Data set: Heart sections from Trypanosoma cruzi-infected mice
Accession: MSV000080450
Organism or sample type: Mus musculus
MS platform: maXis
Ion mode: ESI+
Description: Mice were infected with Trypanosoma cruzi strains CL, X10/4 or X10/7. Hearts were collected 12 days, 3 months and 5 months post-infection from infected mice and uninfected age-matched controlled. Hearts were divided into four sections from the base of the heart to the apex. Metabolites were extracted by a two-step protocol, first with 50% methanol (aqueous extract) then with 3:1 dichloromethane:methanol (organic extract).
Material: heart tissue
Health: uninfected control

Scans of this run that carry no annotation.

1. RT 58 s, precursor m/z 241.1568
241.1581: 100
120.0865: 39
84.0844: 38
157.0685: 20
105.0384: 18
135.0802: 17
188.9269: 17
97.0708: 17
100.9710: 15
160.9799: 13
74.9795: 13
172.0044: 13
169.0851: 12
122.0823: 12
131.0515: 12
146.9965: 12
148.0670: 11
116.0640: 11
136.9718: 11
81.0308: 10
127.0537: 10
128.1063: 10
103.0567: 10
164.0820: 10
166.0674: 10
213.1128: 10
167.0765: 10
111.0250: 10

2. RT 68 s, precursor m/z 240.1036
240.1049: 100
196.1189: 25
90.9517: 18
168.0757: 16
154.9447: 14
169.1046: 12
107.0616: 12
115.0558: 12
98.9868: 11
167.0933: 11
89.0636: 11
164.0856: 11
233.9796: 11
103.0422: 10
105.0360: 10
133.0642: 10
135.0940: 10
167.0723: 10
173.0000: 10
156.0135: 9
82.0674: 9
129.0734: 9
146.0789: 9
154.0789: 9
150.9947: 8
176.0857: 8
212.0688: 8
212.1067: 8

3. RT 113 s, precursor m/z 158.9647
130.0665: 100
149.9873: 32
131.0688: 26
79.0254: 19
129.9598: 17
97.0124: 16
111.9699: 16
84.9611: 15
95.0855: 15
106.0498: 15
117.0605: 15
129.0633: 14
118.9448: 14
125.0151: 13
125.9643: 13
136.9604: 12
146.9702: 12
148.0352: 12
132.0855: 11
142.0751: 10
96.9904: 8
102.0260: 8
154.9917: 6

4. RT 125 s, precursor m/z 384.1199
252.0740: 100
162.0794: 73
188.0594: 68
136.0629: 53
121.0512: 26
192.0562: 23
234.0611: 15
178.0864: 14
136.9126: 13
178.0311: 13
162.0122: 13
172.0436: 13
123.0860: 12
306.0272: 12
281.1009: 12
218.0515: 11
336.1719: 11
188.9183: 11
324.0424: 11
366.1711: 11
129.0557: 11
137.0674: 11
184.0785: 11
81.0693: 10
94.0396: 10
146.0756: 10
228.9870: 10
257.9358: 10

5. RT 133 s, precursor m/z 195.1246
135.0477: 100
107.0530: 35
137.0950: 28
109.0793: 18
98.9908: 17
125.0171: 16
122.0840: 15
136.0862: 14
117.0692: 14
150.0405: 14
150.0985: 14
190.9468: 10
95.0541: 7
129.0570: 5

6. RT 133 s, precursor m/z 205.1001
85.0321: 100
117.0584: 33
82.0681: 28
143.0738: 28
146.0618: 27
118.0685: 24
112.9819: 24
144.0835: 22
134.9797: 20
132.0831: 19
161.1034: 19
169.0878: 18
84.0834: 18
144.0661: 18
124.0848: 17
96.0467: 16
129.0772: 16
161.0837: 16
81.0338: 14
142.0015: 13
159.0909: 13
179.0230: 11
173.1010: 8

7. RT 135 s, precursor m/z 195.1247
107.0509: 100
135.0447: 88
150.1039: 29
136.0499: 20
137.0939: 15
115.0593: 14
106.0297: 12
108.0527: 11
150.0343: 11
109.9645: 9
148.0401: 9
141.9702: 8
132.0426: 8
103.0554: 8
166.9529: 7
122.0873: 5

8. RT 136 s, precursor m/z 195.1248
135.0460: 100
107.0500: 74
105.0468: 26
195.1237: 14
150.1024: 13
120.0830: 8
108.0562: 7
118.9600: 7
79.0581: 7
82.0693: 6
82.9365: 6
136.0459: 5
93.0700: 5
92.9499: 5
136.0891: 5
95.0867: 4
109.0752: 4
89.0406: 4
137.0989: 4
134.0741: 4
177.0468: 4
168.9778: 4

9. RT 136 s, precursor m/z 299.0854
136.0642: 100
119.0390: 26
97.0310: 14
83.0646: 11
142.0868: 11
202.1110: 11
110.0679: 11
137.0507: 10
80.0535: 9
79.0538: 7
116.0556: 7
143.0704: 7
168.0820: 6
144.0907: 6
166.0908: 6
195.0495: 6
129.1030: 6
184.1436: 6
94.0362: 6
85.0855: 6
92.0269: 5
110.9561: 5
120.0844: 5
170.1166: 5
187.1183: 5
93.0359: 5
164.0900: 5
111.0717: 5

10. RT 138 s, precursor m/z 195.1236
135.0466: 100
107.0506: 71
150.1049: 47
109.0758: 26
136.0480: 17
108.0702: 16
82.0687: 14
137.0991: 14
142.0210: 12
93.0621: 11
108.0554: 11
195.1199: 11
131.0524: 9
164.1112: 9
85.9498: 9
98.0596: 9
80.0499: 9
98.1022: 9
133.9891: 8
137.8849: 6

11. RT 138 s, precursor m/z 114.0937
114.0938: 100
79.0576: 19
90.9510: 13
96.0844: 7
97.0659: 3

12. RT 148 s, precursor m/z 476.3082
89.0624: 100
184.0759: 95
86.1002: 88
459.2829: 55
104.1098: 51
84.0462: 41
125.0036: 36
476.3088: 30
177.1144: 18
133.0905: 17
117.0014: 17
105.0719: 16
109.0682: 16
84.0838: 15
139.0224: 15
85.0415: 14
147.0840: 13
116.0201: 13
127.0360: 12
185.0818: 12
177.0937: 12
82.0576: 11
97.0514: 11
286.1091: 11
237.1449: 11
162.0243: 11
403.2303: 11
143.0149: 10

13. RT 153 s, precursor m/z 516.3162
89.0638: 100
87.0480: 31
133.0893: 31
243.1560: 16
86.1010: 14
177.1132: 14
175.1030: 14
84.0464: 14
83.0626: 13
107.0781: 12
371.2365: 11
149.1013: 10
145.0726: 10
164.0904: 10
514.2872: 10
93.0721: 10
88.0443: 9
101.0276: 9
203.0912: 9
219.1269: 9
153.0396: 9
207.0800: 9
96.0507: 9
129.0663: 9
115.0778: 8
76.0235: 8
128.0659: 8
307.0845: 8

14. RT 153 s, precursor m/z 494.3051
89.0628: 100
133.0891: 31
199.1286: 30
177.1153: 29
87.0469: 25
183.0872: 24
84.0469: 18
159.0513: 16
184.0720: 14
242.1133: 14
124.0834: 14
157.0838: 14
267.1204: 14
108.0903: 13
331.2093: 13
146.0632: 11
389.0285: 11
265.1657: 11
177.0906: 10
326.0406: 9
80.0594: 9
251.0802: 9
123.0440: 9
185.1031: 8
121.0274: 8
173.0600: 8
221.1365: 8
85.0321: 8

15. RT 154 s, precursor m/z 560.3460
89.0625: 100
177.1178: 23
87.0465: 14
199.1301: 12
90.0671: 12
133.0907: 12
80.0587: 8
104.1107: 7
110.0734: 6
131.0733: 6
159.0924: 6
494.2988: 5
102.0688: 4
91.0274: 4
84.0834: 4
138.0939: 4
148.0784: 4
203.1403: 4
431.1738: 4
268.1643: 4
95.0523: 4
441.2859: 3
386.4103: 3
170.1289: 3
99.0610: 3
185.1746: 3
113.0655: 3
135.0463: 3

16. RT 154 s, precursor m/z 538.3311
89.0625: 100
133.0898: 19
177.1168: 18
87.0481: 16
86.1018: 13
84.0858: 12
126.0249: 10
221.1456: 10
262.1272: 9
113.0616: 7
309.1913: 7
184.0743: 7
200.1379: 7
203.1320: 7
97.0735: 6
235.1065: 6
124.0207: 6
535.7844: 6
120.0786: 5
352.2135: 5
80.0557: 5
107.0621: 5
195.0759: 5
196.1391: 5
199.1284: 5
129.1064: 5
239.1552: 5
93.0739: 5

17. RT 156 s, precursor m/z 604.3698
89.0625: 100
133.0885: 28
177.1130: 19
84.0832: 19
221.1491: 16
199.1272: 12
110.0759: 11
87.0486: 11
107.0736: 10
120.0846: 8
84.0469: 7
123.0837: 6
166.0602: 5
90.0651: 5
83.0632: 5
151.0916: 4
86.1014: 4
111.0749: 4
108.0572: 4
130.0589: 4
184.0743: 4
80.0551: 3
131.0760: 3
265.1616: 3
136.0894: 3
145.0542: 3
503.3080: 3
81.0755: 3

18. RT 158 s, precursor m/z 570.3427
184.0762: 100
86.1001: 54
125.0018: 35
89.0631: 20
104.1090: 13
98.9880: 10
185.0785: 9
568.3266: 8
133.0897: 5
87.0462: 5
221.1425: 4
105.1098: 4
453.2469: 4
87.1057: 3
126.0036: 3
80.0588: 3
163.0191: 3
171.1208: 3
181.0280: 3
146.0751: 3

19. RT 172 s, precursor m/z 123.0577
80.0523: 100
123.0571: 67
78.0357: 28
105.0460: 8
97.0504: 7

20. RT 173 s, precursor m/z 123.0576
123.0594: 100
80.0523: 65
78.0369: 26
96.0457: 20
106.0361: 11

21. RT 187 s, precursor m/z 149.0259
149.0262: 100
121.0419: 45
111.0481: 16
93.0357: 12
84.0490: 5
120.0915: 4

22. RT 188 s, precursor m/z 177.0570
149.0255: 100
121.0383: 40
177.0531: 11
93.0336: 10
167.0383: 6
144.0812: 5
105.0719: 3
150.0301: 3
95.0126: 3

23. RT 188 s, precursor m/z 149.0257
149.0255: 100
121.0347: 91
93.0359: 19
111.0460: 16
104.0560: 7
107.0588: 6

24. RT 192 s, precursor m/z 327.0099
98.9872: 100
93.0723: 18
105.0698: 18
91.0573: 14
79.0563: 13
116.9967: 11
81.0733: 10
95.0534: 8
83.0872: 8
105.0447: 8
80.0655: 7
115.0569: 7
171.1194: 7
107.0509: 6
325.2536: 6
192.0994: 6
128.0645: 5
77.0121: 5
94.0762: 5
129.0717: 5
167.0067: 5
98.9650: 5
119.0495: 5
207.1700: 5
265.1982: 5
287.0934: 5
166.9845: 5
240.0887: 5

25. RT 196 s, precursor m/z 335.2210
335.2181: 100
93.0719: 23
91.0568: 22
157.1010: 22
79.0571: 21
107.0535: 21
95.0553: 18
130.0865: 18
279.1299: 18
131.0917: 17
117.0717: 16
215.0333: 16
317.2283: 15
129.0775: 15
177.1292: 15
294.2473: 15
277.0837: 14
146.0606: 14
105.9738: 13
125.0033: 13
110.9746: 13
121.1041: 13
182.1061: 13
136.9283: 13
134.9963: 12
142.0807: 12
143.0963: 12
161.1341: 12

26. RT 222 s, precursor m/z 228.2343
228.2352: 100
88.0791: 11
102.0918: 11
124.0890: 10
114.9709: 8
144.1400: 8
117.9362: 8
93.0735: 7
109.1043: 5
134.9960: 5
95.0876: 4

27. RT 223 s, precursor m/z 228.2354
228.2348: 100
133.0350: 14
97.1047: 13
102.0940: 13
83.0441: 11
143.0845: 10
133.0687: 10
146.9659: 7
88.0804: 7
95.0872: 6

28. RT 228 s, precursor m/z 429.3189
429.3206: 100
86.1001: 14
169.1008: 9
132.0777: 7
88.0436: 5
121.0318: 5
184.0730: 5
185.0126: 5
314.1814: 5
327.1831: 5
417.2032: 5
111.0462: 4
170.9998: 4
263.0713: 4
136.0770: 4
106.9811: 4
172.9522: 4
206.0408: 4
192.9909: 4
249.0083: 4
304.0533: 4
279.2336: 4
386.2239: 3
387.1521: 3
110.0054: 3
277.0718: 3
329.2090: 3
210.9376: 3

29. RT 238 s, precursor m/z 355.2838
355.2841: 100
91.0575: 14
94.0789: 13
117.0697: 11
79.0568: 11
120.0793: 10
322.3521: 9
163.1145: 8
84.0847: 8
123.0571: 8
286.9998: 8
86.1005: 7
226.1088: 6
119.9852: 6
198.1271: 6
102.9713: 5
98.0605: 4
172.9394: 3

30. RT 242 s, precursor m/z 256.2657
256.2673: 100
81.0729: 28
102.0939: 19
130.1220: 14
197.1755: 12
138.1296: 10
175.0902: 10
237.2212: 10
95.0504: 9
93.0724: 9
124.1222: 9
167.0544: 9
105.9338: 7
239.1546: 6
99.8748: 5

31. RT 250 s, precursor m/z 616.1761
498.1501: 100
557.1630: 53
616.1765: 44
497.1427: 34
499.1549: 28
558.1682: 21
483.1250: 12
496.1559: 6
484.1288: 6
555.1716: 4
482.1177: 4
500.1561: 3

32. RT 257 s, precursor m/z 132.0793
90.0574: 100
132.0795: 79
86.0982: 72
87.0780: 23
116.0554: 20
74.9377: 18
114.0712: 18
99.9441: 11
85.0492: 10

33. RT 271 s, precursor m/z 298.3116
103.0594: 100
238.2657: 96
107.0535: 88
137.0032: 72
135.9698: 70
170.0637: 64
91.0589: 62
296.2941: 54
208.1826: 52
109.1031: 44
102.9727: 42
167.0863: 42
123.0849: 22

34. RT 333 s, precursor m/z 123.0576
123.0576: 100
80.0520: 87
96.0480: 15
83.0642: 12
79.0424: 4
78.0341: 4
81.0564: 3
105.0767: 3

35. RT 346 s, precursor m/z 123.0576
123.0573: 100
80.0518: 86
96.0454: 7
78.0377: 7
83.0642: 5

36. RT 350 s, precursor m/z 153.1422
153.1399: 100
96.0797: 17
95.0603: 15
109.0798: 12
93.0730: 11
112.0910: 10
110.0909: 9
115.9643: 9
124.0882: 9
116.0598: 8
134.0689: 8
98.0864: 7

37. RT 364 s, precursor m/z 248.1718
124.0887: 100
148.0883: 24
83.0643: 14
165.1169: 13
161.0744: 6
189.1158: 5
107.0625: 5
83.0517: 5
149.0943: 5
213.1097: 5
190.1636: 4
109.0558: 4
83.0133: 4
214.9458: 4
162.1365: 4
165.0862: 3
165.0565: 3

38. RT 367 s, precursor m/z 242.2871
242.2878: 100
146.0366: 12
145.0479: 12
200.0952: 11
130.0597: 10
134.9944: 10
96.0046: 10
91.0579: 9
90.9519: 8
148.9902: 8
133.0251: 7
92.9520: 7

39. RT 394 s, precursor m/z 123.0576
123.0581: 100
80.0518: 62
96.0454: 19
78.0364: 6
106.0313: 5
81.0556: 3
105.0451: 2
99.9500: 2

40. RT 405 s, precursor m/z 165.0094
84.9626: 100
116.9680: 20
103.0101: 15
118.9579: 13
120.9882: 12
102.9749: 10
90.9487: 9
128.9880: 5

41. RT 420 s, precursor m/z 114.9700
90.9497: 100
108.9608: 38
100.9463: 18
91.9519: 15
88.0240: 7
92.9513: 5
109.9600: 4
79.0564: 4

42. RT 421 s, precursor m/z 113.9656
90.9498: 100
108.9590: 25
100.9443: 12
113.9653: 6
91.9518: 5
79.0564: 5
96.0814: 3
108.0117: 3
